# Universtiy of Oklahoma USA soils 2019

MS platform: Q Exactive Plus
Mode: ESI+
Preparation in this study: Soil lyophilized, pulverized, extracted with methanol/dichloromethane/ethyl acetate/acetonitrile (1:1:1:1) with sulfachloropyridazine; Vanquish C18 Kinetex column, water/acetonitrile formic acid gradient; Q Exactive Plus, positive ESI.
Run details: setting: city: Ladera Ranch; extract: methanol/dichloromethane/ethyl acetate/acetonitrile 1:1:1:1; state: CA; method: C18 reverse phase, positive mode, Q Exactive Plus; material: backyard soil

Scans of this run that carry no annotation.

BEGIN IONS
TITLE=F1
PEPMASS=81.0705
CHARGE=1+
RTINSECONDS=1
81.0703 100
79.0547 80
53.0393 23
54.0346 21
60.0234 2
END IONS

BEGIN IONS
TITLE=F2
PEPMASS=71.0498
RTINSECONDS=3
71.0497 100
53.0393 20
58.9804 3
60.0049 3
END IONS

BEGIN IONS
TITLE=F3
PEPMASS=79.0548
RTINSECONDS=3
79.0547 100
53.0393 23
63.9983 19
61.0113 5
77.0390 4
51.0237 3
73.5756 2
66.5340 2
END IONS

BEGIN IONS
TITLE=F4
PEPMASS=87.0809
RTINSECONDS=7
69.0706 100
69.0342 83
59.0498 43
87.0807 15
73.0489 9
END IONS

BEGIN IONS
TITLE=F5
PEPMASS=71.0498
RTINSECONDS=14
56.9655 100
58.9615 32
71.0498 25
68.0121 5
67.5106 5
53.2650 4
65.1395 4
58.5051 4
END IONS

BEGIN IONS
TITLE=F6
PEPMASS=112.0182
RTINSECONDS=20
89.0023 100
98.0076 64
70.9424 17
56.9654 9
88.0046 8
77.0134 8
88.9527 7
107.0125 4
97.0099 4
70.9584 3
79.9971 3
86.0184 3
84.0812 2
68.0081 2
59.9308 2
70.0656 2
88.9689 1
107.0011 1
61.0403 1
84.0448 1
95.0243 1
END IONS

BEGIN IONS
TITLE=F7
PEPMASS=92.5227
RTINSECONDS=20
60.9583 100
81.0147 15
90.0199 10
59.9616 5
78.9686 2
72.0093 2
56.9655 1
58.9615 1
END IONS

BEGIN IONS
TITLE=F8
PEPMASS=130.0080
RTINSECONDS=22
97.0079 100
120.0236 28
88.9529 25
78.9975 19
84.0448 8
106.9633 5
130.0078 4
60.9871 3
74.0241 3
60.9583 3
102.0129 2
84.0811 2
124.9738 2
68.9524 1
125.0026 1
88.9082 1
84.9601 1
END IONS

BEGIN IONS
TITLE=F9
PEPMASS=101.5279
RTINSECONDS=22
56.9655 100
79.0183 52
88.0235 19
70.0131 15
97.0079 3
END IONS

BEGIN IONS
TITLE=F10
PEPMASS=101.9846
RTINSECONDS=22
56.9654 100
79.0183 51
88.0235 22
70.0131 12
97.0079 2
78.9976 2
60.9583 1
61.0079 1
END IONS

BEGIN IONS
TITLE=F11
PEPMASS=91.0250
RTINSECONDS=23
56.9655 100
79.0183 13
88.0236 6
70.0130 4
END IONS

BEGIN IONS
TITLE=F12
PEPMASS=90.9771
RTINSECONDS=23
56.9655 100
79.0183 15
88.0235 6
70.0131 4
77.0133 2
74.9758 1
60.0450 1
END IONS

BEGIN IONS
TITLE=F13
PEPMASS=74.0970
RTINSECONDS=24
74.0969 100
56.0501 40
57.0342 13
71.0296 3
71.5302 2
57.0705 1
72.0283 1
59.0371 1
64.9683 1
END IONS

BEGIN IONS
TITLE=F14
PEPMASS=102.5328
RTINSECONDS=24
56.9654 100
79.0183 38
88.0235 18
70.0131 12
97.0079 2
END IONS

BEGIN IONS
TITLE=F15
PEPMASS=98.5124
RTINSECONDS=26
56.9655 100
87.0044 36
77.9992 6
72.9376 5
96.0096 4
90.9481 4
71.0498 1
70.0656 1
56.0501 1
END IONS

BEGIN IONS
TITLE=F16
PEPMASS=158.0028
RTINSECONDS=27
125.0025 100
97.0079 67
106.9921 60
78.9975 22
84.9601 15
148.0183 4
130.0079 3
158.0027 3
111.9685 3
102.9705 3
60.9870 2
56.9655 2
120.0236 2
112.1122 2
112.0756 1
116.9620 1
134.9729 1
75.9359 1
END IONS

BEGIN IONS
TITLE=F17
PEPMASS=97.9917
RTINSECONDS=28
56.9655 100
87.0045 12
71.0685 1
END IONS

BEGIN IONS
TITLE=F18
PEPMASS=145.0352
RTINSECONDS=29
122.0192 100
97.0079 11
84.9600 10
78.9975 6
60.9871 4
104.0087 3
145.0349 3
121.9663 2
56.9654 2
70.0915 1
116.9972 1
102.9707 1
99.0035 1
80.9932 1
135.0076 1
140.0297 1
END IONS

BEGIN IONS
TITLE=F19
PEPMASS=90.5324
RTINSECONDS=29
56.9655 100
79.0183 17
88.0235 7
70.0131 4
72.0813 2
74.9760 1
END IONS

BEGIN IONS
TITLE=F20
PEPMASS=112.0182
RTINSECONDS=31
89.0023 100
98.0075 57
70.9423 19
77.0133 19
56.9655 14
86.0182 9
88.9526 7
68.0080 6
88.0046 6
84.0811 5
61.0402 3
79.9969 3
84.0448 3
107.0126 3
107.0008 3
70.0657 2
56.0501 2
97.0098 2
59.9310 2
68.0499 1
95.0242 1
88.0234 1
94.0655 1
69.0705 1
60.0450 1
67.0546 1
END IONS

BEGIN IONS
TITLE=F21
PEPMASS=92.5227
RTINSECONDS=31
60.9583 100
81.0147 15
90.0199 8
59.9615 4
56.9654 4
72.0096 1
69.0083 1
84.9601 1
END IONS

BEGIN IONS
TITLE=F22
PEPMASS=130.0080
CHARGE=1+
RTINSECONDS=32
97.0079 100
120.0236 24
88.9529 22
78.9975 18
84.0448 9
106.9633 4
60.9871 4
74.0241 4
130.0077 3
102.0131 2
84.0811 2
60.9584 2
68.9526 2
125.0021 1
124.9737 1
END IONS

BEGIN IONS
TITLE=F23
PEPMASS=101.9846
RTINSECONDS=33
56.9655 100
79.0183 49
88.0235 23
70.0131 14
97.0079 2
END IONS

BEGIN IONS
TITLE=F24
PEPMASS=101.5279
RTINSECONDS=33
56.9654 100
79.0183 55
88.0235 20
70.0131 17
97.0079 2
61.0077 1
END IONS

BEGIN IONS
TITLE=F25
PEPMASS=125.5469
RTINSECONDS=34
84.9601 100
98.9756 30
116.9859 19
102.9704 10
56.9654 10
97.9915 3
71.9524 2
79.0184 2
120.9804 2
END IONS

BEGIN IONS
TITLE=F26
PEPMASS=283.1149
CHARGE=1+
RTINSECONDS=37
283.1147 100
84.9601 52
156.9812 20
230.9554 18
212.9632 16
236.9483 16
212.9480 15
89.0601 13
114.9710 12
213.0069 5
142.9659 5
133.0856 4
176.9379 4
232.9274 4
184.9751 3
194.9520 3
170.9957 3
56.9655 3
259.9657 3
158.9278 3
194.9356 3
102.9704 3
168.9735 3
185.0119 3
124.9757 2
208.8838 2
280.1216 2
142.9876 2
END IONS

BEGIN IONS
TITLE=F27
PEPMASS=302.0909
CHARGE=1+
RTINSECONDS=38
84.9601 100
191.0224 43
102.9704 16
173.0115 7
209.0327 5
255.9327 2
278.8980 2
120.9810 2
98.9755 2
213.9237 2
296.9124 1
214.0393 1
56.9656 1
56.9981 1
END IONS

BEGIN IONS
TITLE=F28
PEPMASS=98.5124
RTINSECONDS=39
56.9655 100
87.0044 36
77.9991 5
72.9377 5
96.0095 4
90.9481 3
71.9523 3
70.0656 2
71.1036 2
END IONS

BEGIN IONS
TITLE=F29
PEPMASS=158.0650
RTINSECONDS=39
98.9756 100
116.9859 92
134.9963 57
56.9654 12
140.0016 4
153.0067 4
61.0290 4
125.0024 3
106.9921 2
97.0078 2
60.0450 2
71.9524 1
84.9601 1
END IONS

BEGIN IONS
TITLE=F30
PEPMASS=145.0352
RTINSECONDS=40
122.0192 100
56.9654 72
97.0078 13
84.9601 12
121.9662 6
78.9975 5
104.0085 4
60.9871 3
145.0349 3
116.9860 3
135.0077 3
102.9703 3
116.9970 3
62.9297 2
134.9961 2
140.0296 2
99.0035 2
98.9756 2
END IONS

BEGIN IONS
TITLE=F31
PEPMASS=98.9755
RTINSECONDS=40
56.9654 100
87.0043 58
98.9755 45
88.0046 21
97.0099 13
71.9523 13
72.9377 9
90.9480 8
77.9992 8
96.0095 6
81.0451 4
71.0496 4
81.0704 3
70.9848 2
79.0547 2
57.9353 2
71.0608 2
56.0501 1
55.9349 1
70.0689 1
78.9989 1
END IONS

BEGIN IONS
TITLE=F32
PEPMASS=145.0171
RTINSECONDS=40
122.0192 100
56.9654 67
97.0078 12
84.9600 12
78.9975 6
121.9660 5
104.0088 4
60.9870 3
116.9971 3
116.9860 2
135.0076 2
102.9704 2
134.9965 2
98.9756 2
62.9297 2
99.0035 1
121.0170 1
98.9869 1
80.9931 1
END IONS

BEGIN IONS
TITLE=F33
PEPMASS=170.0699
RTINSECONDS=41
98.9756 100
116.9859 89
134.9963 53
84.9601 19
56.9654 14
158.0122 10
61.0290 9
119.0189 8
140.0017 7
153.0069 4
126.0436 4
93.0577 4
128.9507 3
163.0274 3
102.9704 3
99.9789 3
112.0282 3
117.9892 3
89.0601 3
92.0498 2
158.9961 2
121.0338 2
87.9562 2
135.0488 2
135.9999 1
145.0168 1
101.0085 1
71.9523 1
END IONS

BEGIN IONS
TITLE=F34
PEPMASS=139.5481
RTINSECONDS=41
98.9756 100
116.9860 72
134.9964 30
56.9655 21
74.0969 12
71.9524 3
114.0890 1
END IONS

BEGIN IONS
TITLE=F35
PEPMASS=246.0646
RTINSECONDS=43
98.9756 100
116.9859 76
134.9964 49
205.0385 44
176.0459 13
176.0230 12
199.9847 12
158.0119 12
106.0043 11
174.9843 11
175.9841 10
228.0172 10
187.0277 9
105.0035 8
56.9655 8
87.9939 7
86.9932 6
84.9601 6
148.0148 6
223.0486 6
217.9951 3
198.9842 3
204.0176 3
153.0070 2
194.0571 2
147.0137 2
194.0341 2
193.9458 2
END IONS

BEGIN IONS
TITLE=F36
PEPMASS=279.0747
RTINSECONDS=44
84.9601 100
191.0225 41
120.9790 18
102.9696 17
208.9552 16
149.0232 15
209.0314 13
138.9892 10
173.0123 7
255.9093 2
98.9758 2
186.9355 2
56.9654 2
226.9640 2
214.0369 1
219.0623 1
143.9967 1
END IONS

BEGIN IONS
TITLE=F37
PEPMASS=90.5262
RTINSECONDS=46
62.0324 100
61.0290 95
56.9654 40
63.0332 22
79.0183 4
88.0230 3
72.0810 2
END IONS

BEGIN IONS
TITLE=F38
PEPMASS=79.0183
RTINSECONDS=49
56.9655 100
61.0290 24
67.5104 17
79.0219 10
76.5157 9
63.9983 6
58.5052 6
79.0177 1
END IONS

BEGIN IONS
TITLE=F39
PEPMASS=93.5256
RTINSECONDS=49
71.0296 100
80.0348 21
62.0245 7
56.9655 3
82.0142 1
91.0546 1
END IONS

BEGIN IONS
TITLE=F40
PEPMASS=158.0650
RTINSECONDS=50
98.9756 100
116.9859 98
134.9963 65
56.9654 12
153.0068 5
125.0024 4
140.0016 4
97.0079 3
106.9921 3
61.0291 2
84.9601 2
71.9524 1
60.0451 1
END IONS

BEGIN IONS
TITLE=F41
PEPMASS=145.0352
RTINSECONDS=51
122.0192 100
56.9655 47
84.9601 12
97.0078 12
78.9975 7
145.0352 4
60.9871 3
104.0087 3
121.9664 3
116.9974 2
102.9705 2
135.0078 2
116.9859 2
98.9869 1
98.9757 1
134.9963 1
99.0036 1
END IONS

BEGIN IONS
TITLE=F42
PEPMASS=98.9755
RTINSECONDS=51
56.9655 100
87.0044 74
98.9757 42
88.0047 22
72.9376 14
71.9523 11
77.9993 10
97.0095 9
96.0094 6
90.9481 6
81.0703 4
60.0451 2
71.0498 2
57.0340 1
57.9355 1
79.0550 1
81.0452 1
57.0454 1
END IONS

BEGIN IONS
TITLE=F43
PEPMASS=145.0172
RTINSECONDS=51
122.0192 100
56.9655 50
97.0079 14
84.9601 12
78.9976 5
60.9871 4
121.9662 3
104.0087 3
102.9706 3
135.0076 3
116.9971 2
116.9862 2
99.0037 1
134.9964 1
98.9869 1
98.9756 1
62.9296 1
END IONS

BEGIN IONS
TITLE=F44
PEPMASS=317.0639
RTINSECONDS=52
200.9804 100
176.9804 91
247.0219 85
205.0117 48
218.9910 26
229.0116 15
194.9909 10
198.9855 7
158.9698 5
174.9845 4
84.9601 4
187.0013 3
223.9962 3
270.0393 1
228.0273 1
182.9694 1
223.0224 1
199.9971 1
184.9852 1
288.9522 1
END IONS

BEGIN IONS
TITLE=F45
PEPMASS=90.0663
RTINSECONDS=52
62.0324 100
61.0291 97
56.9655 27
79.0184 5
72.0813 2
88.0236 2
70.0129 1
END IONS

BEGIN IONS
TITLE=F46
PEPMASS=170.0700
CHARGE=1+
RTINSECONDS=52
98.9756 100
116.9860 83
134.9964 47
84.9601 36
56.9654 14
119.0190 9
158.0123 8
61.0290 8
140.0018 6
102.9705 6
93.0576 5
128.9506 4
92.0497 4
153.0071 4
126.0437 4
89.0601 3
87.9561 3
99.9790 3
112.0282 3
117.9891 2
121.0334 2
163.0274 2
120.9807 2
146.9611 2
135.0488 2
71.9523 2
143.9966 2
136.0000 2
END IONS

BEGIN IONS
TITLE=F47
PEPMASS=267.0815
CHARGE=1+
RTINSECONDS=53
197.0400 100
169.0086 80
141.0137 50
220.9056 48
179.0292 34
99.0036 28
192.9109 24
196.9399 20
84.9602 19
210.9213 17
155.0294 15
202.8961 13
248.9710 9
243.9214 8
150.9977 7
174.9003 6
139.0179 6
123.0038 6
56.9655 5
220.9393 5
126.9982 5
248.9008 5
220.0565 4
243.1274 4
93.0704 4
224.9241 3
165.8910 3
116.9852 3
END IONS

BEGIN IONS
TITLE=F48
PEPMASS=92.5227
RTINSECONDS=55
60.9583 100
64.0366 22
63.0333 19
81.0149 19
90.0201 10
62.0325 3
72.0096 3
56.9656 3
END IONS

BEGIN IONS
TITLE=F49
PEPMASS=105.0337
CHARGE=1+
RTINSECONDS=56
98.9756 100
56.9655 61
97.9916 8
71.9524 3
79.0183 2
99.9789 1
88.0235 1
END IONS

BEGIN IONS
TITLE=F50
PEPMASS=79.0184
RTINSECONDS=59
56.9655 100
67.5105 15
61.0291 11
76.5156 8
58.5052 5
79.0222 5
79.0175 3
63.9984 3
70.5513 2
END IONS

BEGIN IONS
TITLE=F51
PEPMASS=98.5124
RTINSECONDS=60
56.9655 100
87.0044 30
72.9377 5
96.0096 4
90.9480 3
77.9992 3
71.9523 2
70.0656 1
END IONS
